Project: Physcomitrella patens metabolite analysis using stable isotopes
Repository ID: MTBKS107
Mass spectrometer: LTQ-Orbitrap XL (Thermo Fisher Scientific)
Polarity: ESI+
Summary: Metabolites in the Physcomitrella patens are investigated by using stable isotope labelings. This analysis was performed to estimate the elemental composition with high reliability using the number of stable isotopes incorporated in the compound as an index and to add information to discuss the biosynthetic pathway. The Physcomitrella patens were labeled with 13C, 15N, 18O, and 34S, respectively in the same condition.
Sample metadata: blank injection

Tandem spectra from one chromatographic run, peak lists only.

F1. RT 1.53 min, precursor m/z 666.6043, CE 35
492.1462 <26>
554.4675 <54>
585.3033 <21>
609.6801 <51>
610.4621 <100>
625.3944 <57>
631.6497 <25>
634.1774 <78>
647.4927 <34>
648.5071 <84>

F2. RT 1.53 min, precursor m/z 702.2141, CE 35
281.1461 <27>
342.0433 <28>
355.1183 <31>
370.9898 <33>
371.7097 <29>
429.0145 <59>
430.0584 <100>
444.9252 <46>
446.0153 <49>
667.1235 <74>

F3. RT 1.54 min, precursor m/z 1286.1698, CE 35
574.8907 <30>
611.5259 <54>
987.0770 <80>
1210.1023 <100>
1225.5537 <56>
1254.3042 <14>

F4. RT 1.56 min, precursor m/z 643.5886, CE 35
529.3891 <3>
608.3499 <3>
623.2838 <3>
624.7607 <13>
625.4086 <100>
626.4794 <3>

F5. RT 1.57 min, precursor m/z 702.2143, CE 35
281.1375 <20>
297.0263 <14>
341.0890 <29>
355.1221 <31>
371.0346 <27>
428.9623 <100>
444.9194 <51>
666.1130 <32>
666.7952 <39>
683.4570 <14>

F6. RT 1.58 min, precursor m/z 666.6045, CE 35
307.3027 <29>
574.5081 <28>
585.3906 <30>
603.1109 <31>
610.5081 <83>
611.8503 <31>
625.5966 <56>
627.9797 <34>
648.3906 <100>
649.3312 <86>

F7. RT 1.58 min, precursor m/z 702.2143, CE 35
341.0002 <44>
342.1356 <26>
355.0983 <22>
370.9355 <39>
371.9193 <32>
428.9622 <57>
430.1331 <100>
444.8873 <62>
445.8516 <48>
667.4950 <52>

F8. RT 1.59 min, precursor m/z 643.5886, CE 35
316.6569 <36>
346.8234 <34>
399.6516 <36>
476.4832 <33>
562.6927 <37>
597.9020 <44>
609.4861 <54>
616.3091 <34>
626.6373 <100>
627.8259 <44>

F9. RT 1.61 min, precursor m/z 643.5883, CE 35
606.6282 <3>
607.3823 <2>
624.4201 <6>
625.3835 <100>
626.5522 <4>

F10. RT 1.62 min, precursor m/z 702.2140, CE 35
223.1372 <16>
266.9976 <20>
280.9913 <14>
341.0839 <23>
355.1078 <37>
371.0471 <31>
429.0643 <100>
444.9370 <61>
666.4659 <48>
683.9572 <13>

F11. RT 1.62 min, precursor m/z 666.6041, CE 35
339.1252 <26>
491.9615 <29>
547.6178 <21>
553.4457 <21>
610.6494 <54>
620.0192 <45>
623.0632 <17>
625.6276 <80>
648.1579 <100>
649.1537 <25>

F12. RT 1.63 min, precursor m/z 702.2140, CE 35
341.1152 <33>
355.0630 <47>
370.8831 <58>
371.9075 <67>
429.0014 <100>
429.9064 <98>
444.8437 <57>
445.9161 <39>
667.1129 <56>
667.7740 <60>

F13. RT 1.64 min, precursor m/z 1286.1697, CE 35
987.9436 <100>
1222.1719 <49>
1240.5352 <65>
1244.7003 <91>
1268.1246 <74>

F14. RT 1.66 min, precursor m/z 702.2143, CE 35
223.0389 <13>
281.1759 <18>
296.9481 <15>
341.1826 <19>
355.0291 <31>
370.9126 <52>
428.9642 <100>
444.9939 <81>
665.8867 <15>
666.6297 <35>

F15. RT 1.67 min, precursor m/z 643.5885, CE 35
292.2098 <17>
299.3118 <28>
381.3788 <22>
413.3328 <34>
531.6760 <47>
540.3847 <22>
582.8137 <32>
599.2822 <44>
625.5598 <100>
626.4370 <49>

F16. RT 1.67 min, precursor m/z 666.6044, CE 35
451.1116 <12>
464.4258 <19>
534.5382 <15>
553.1927 <14>
554.1340 <28>
610.2011 <71>
620.2171 <16>
629.4081 <12>
648.0666 <100>
648.8669 <29>

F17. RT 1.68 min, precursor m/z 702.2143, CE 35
281.1296 <26>
356.1306 <32>
370.8864 <40>
371.9764 <29>
428.9165 <62>
430.0879 <100>
444.9666 <50>
445.9957 <38>
667.6506 <90>
684.7241 <28>

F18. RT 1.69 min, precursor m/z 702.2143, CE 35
341.1290 <34>
370.8414 <32>
429.1073 <88>
430.0706 <49>
431.0533 <77>
444.6790 <50>
445.9587 <45>
446.8477 <45>
668.1925 <100>
685.5962 <37>

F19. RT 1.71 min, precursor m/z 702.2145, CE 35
223.1027 <14>
267.0988 <15>
281.1032 <19>
297.0175 <13>
341.0588 <20>
355.0641 <34>
370.9168 <48>
428.9856 <100>
444.8807 <91>
666.5933 <34>

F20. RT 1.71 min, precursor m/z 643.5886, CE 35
313.2567 <15>
381.2933 <11>
395.4641 <11>
558.9971 <13>
597.4937 <13>
601.9261 <13>
607.3005 <30>
612.1650 <12>
625.4127 <100>
626.6848 <40>

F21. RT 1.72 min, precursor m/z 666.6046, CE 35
373.0366 <32>
382.4554 <41>
508.7283 <57>
554.2757 <77>
603.3250 <25>
608.7371 <40>
609.3953 <28>
630.1834 <39>
648.1091 <100>
648.9620 <28>

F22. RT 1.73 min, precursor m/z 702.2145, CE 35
281.1406 <34>
341.1278 <33>
355.0571 <36>
370.9437 <94>
371.9812 <33>
428.9080 <100>
430.1245 <84>
444.8828 <94>
445.8885 <50>
666.9996 <77>

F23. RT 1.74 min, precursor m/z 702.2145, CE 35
340.9965 <33>
370.9493 <39>
372.8789 <34>
429.0907 <78>
430.0441 <60>
431.1739 <64>
444.8994 <59>
447.0024 <39>
667.9531 <100>
668.7686 <50>

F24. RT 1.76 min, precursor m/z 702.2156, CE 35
223.0651 <16>
267.0211 <13>
281.2043 <19>
341.0446 <19>
355.1453 <32>
370.9616 <50>
428.9791 <100>
444.4088 <13>
445.0394 <74>
666.5336 <45>

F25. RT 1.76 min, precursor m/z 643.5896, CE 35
411.0353 <54>
448.7829 <57>
451.4256 <56>
525.3945 <68>
597.7559 <100>
602.5781 <53>
611.2922 <59>
624.2064 <53>
625.2601 <87>
626.3674 <50>

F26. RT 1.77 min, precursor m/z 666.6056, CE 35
536.3725 <14>
554.1860 <20>
585.4194 <12>
610.1727 <28>
625.3060 <19>
630.9505 <22>
648.4755 <100>
649.4225 <10>
650.1436 <16>
657.4360 <15>

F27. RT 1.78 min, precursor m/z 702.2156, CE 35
342.1430 <32>
356.1977 <28>
370.9750 <70>
371.8591 <37>
428.9534 <68>
429.9731 <100>
444.8997 <75>
445.8360 <44>
666.4182 <33>
667.4846 <91>

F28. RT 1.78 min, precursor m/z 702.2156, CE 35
281.2215 <35>
343.1375 <38>
372.1393 <37>
428.9156 <71>
429.9443 <59>
430.9808 <100>
446.1318 <59>
446.8858 <73>
667.3654 <87>
668.5410 <100>

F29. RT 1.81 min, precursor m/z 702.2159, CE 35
223.0960 <13>
267.1004 <13>
281.1168 <22>
296.9038 <13>
341.1742 <20>
355.1291 <30>
371.0720 <46>
428.9645 <100>
444.8855 <92>
666.5824 <40>

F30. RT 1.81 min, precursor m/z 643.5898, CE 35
281.2846 <19>
295.0584 <10>
379.0117 <10>
458.2917 <12>
470.5669 <9>
503.2264 <11>
531.0579 <10>
607.9960 <30>
611.3427 <16>
625.4363 <100>

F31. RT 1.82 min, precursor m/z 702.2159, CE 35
341.1502 <32>
355.0623 <33>
370.8894 <62>
429.0085 <100>
429.9728 <64>
444.9022 <71>
445.8472 <38>
666.0618 <29>
666.7804 <46>
667.6739 <36>

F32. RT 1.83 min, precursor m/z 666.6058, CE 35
421.5035 <11>
554.3445 <13>
565.7758 <31>
609.6092 <54>
610.4399 <30>
613.1172 <13>
625.5247 <27>
648.3652 <100>
649.2708 <16>
650.0643 <20>

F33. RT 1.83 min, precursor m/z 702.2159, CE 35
371.8376 <51>
372.9766 <57>
428.9263 <72>
429.9952 <98>
430.9468 <92>
445.0857 <100>
445.9396 <48>
446.8386 <61>
667.5679 <99>
668.6648 <80>

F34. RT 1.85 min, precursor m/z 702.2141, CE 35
223.1303 <13>
267.0917 <13>
281.1561 <20>
297.0525 <12>
341.0818 <20>
355.0975 <32>
370.8966 <50>
428.9845 <100>
444.8885 <85>
666.6292 <39>

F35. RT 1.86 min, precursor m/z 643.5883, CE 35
272.9770 <15>
393.2469 <13>
401.0400 <20>
425.3137 <12>
496.1929 <31>
511.5447 <13>
530.2719 <14>
531.5460 <24>
555.6832 <15>
625.2219 <100>

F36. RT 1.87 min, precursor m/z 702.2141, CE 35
281.0514 <39>
355.0204 <38>
371.2876 <30>
429.0113 <77>
429.9197 <100>
444.9321 <79>
445.8912 <63>
666.4599 <45>
667.5577 <93>
684.6922 <32>

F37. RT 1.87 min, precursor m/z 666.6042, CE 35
324.6970 <32>
408.8339 <41>
496.3008 <26>
584.6219 <48>
592.2463 <29>
609.7892 <50>
610.4200 <59>
625.3949 <34>
648.1628 <100>
648.8607 <31>

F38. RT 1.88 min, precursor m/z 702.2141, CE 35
371.1714 <57>
429.0872 <56>
430.0548 <68>
431.0799 <100>
444.9819 <68>
445.8486 <70>
446.9276 <48>
667.8337 <77>
668.7309 <54>
687.5903 <54>

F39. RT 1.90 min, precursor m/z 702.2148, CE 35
223.0675 <14>
281.1064 <19>
296.9266 <14>
341.1400 <20>
355.0400 <33>
370.9843 <47>
428.9954 <100>
444.8453 <92>
665.9504 <15>
666.6138 <33>

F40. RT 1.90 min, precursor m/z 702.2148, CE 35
341.1204 <27>
355.0756 <38>
370.9447 <50>
428.8646 <73>
444.9102 <100>
656.2608 <36>
657.2357 <37>
666.5961 <60>
684.3523 <33>
694.2183 <29>

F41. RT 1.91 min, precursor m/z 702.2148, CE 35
428.8738 <16>
430.0162 <25>
435.3008 <29>
444.7870 <13>
445.9277 <23>
667.0788 <12>
667.8472 <16>
680.4554 <17>
685.4268 <25>
687.4919 <100>

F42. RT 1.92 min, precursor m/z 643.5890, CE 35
571.1652 <47>
597.2761 <82>
602.1461 <37>
620.0462 <100>
620.8557 <39>
622.3749 <36>
625.1668 <76>
628.4095 <29>
633.9327 <98>
634.6821 <47>

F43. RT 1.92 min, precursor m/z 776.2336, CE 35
281.1365 <7>
429.0562 <4>
518.9839 <4>
729.9874 <9>
740.5898 <5>
752.6445 <9>
753.4904 <4>
755.3959 <8>
757.5014 <100>
758.6422 <51>

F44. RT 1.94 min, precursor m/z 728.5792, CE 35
435.3015 <11>
453.1808 <3>
685.3808 <20>
686.6033 <22>
687.4715 <100>
688.5341 <46>
703.1290 <5>
704.5526 <16>
705.3116 <29>
706.2396 <18>

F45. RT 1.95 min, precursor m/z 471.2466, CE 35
176.9798 <11>
217.9408 <49>
220.0233 <2>
233.9349 <2>
384.1219 <5>
415.3223 <2>
429.9385 <100>
445.7572 <2>
447.3105 <21>

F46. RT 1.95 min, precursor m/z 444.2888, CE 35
151.0643 <4>
401.2788 <7>
402.4131 <19>
403.2675 <100>
420.2300 <9>
421.1801 <45>

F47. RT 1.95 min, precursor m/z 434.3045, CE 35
416.2772 <100>

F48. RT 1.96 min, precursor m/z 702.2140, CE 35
281.1356 <28>
355.2017 <37>
370.9296 <65>
429.0371 <100>
444.4684 <36>
445.1495 <56>
656.0905 <27>
666.4807 <62>
683.2708 <38>
684.1237 <44>

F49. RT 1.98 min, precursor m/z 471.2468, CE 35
177.0265 <14>
216.0288 <5>
217.9564 <79>
384.1035 <7>
427.9562 <6>
429.2766 <19>
429.9865 <100>
430.9599 <4>
446.7620 <11>
447.6587 <16>

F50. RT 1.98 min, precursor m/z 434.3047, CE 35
416.3050 <100>

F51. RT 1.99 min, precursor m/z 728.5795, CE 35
435.2687 <10>
453.2038 <3>
686.5074 <29>
687.4611 <100>
704.9908 <43>

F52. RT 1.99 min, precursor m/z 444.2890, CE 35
151.0674 <4>
403.2836 <100>
420.0836 <8>
421.1880 <48>

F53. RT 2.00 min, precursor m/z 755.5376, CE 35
501.9256 <11>
503.0471 <13>
628.7386 <16>
696.0027 <57>
709.1497 <12>
713.3022 <46>
714.0818 <100>
731.3799 <24>
732.2747 <10>
736.8961 <16>

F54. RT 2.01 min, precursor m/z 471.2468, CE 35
176.9639 <11>
195.0103 <2>
216.0214 <4>
217.9805 <67>
384.1342 <6>
424.9570 <2>
428.0036 <6>
429.8990 <100>
431.0327 <3>
447.6667 <13>

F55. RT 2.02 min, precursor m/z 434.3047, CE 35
416.2829 <100>

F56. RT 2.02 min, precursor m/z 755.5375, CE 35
501.5557 <18>
694.9521 <15>
696.0831 <31>
708.7410 <20>
712.8007 <39>
713.4288 <32>
714.1743 <100>
731.1418 <38>
732.2648 <21>
737.1559 <26>

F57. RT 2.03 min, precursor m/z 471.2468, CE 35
173.1360 <4>
176.9641 <5>
217.9904 <30>
229.0148 <16>
243.0385 <12>
270.0927 <4>
425.2288 <9>
429.9785 <100>
446.7296 <7>
447.6702 <15>

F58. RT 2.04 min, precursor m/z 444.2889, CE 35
151.1508 <4>
401.2422 <9>
402.4706 <37>
403.2910 <100>
418.7527 <2>
420.0711 <13>
421.1487 <51>

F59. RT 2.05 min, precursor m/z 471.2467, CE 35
176.9725 <16>
216.0734 <4>
217.9640 <96>
384.0745 <10>
429.3787 <30>
430.0694 <100>
431.0647 <4>
445.7187 <6>
446.7673 <15>
447.6720 <19>

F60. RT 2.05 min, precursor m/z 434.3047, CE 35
416.2699 <100>
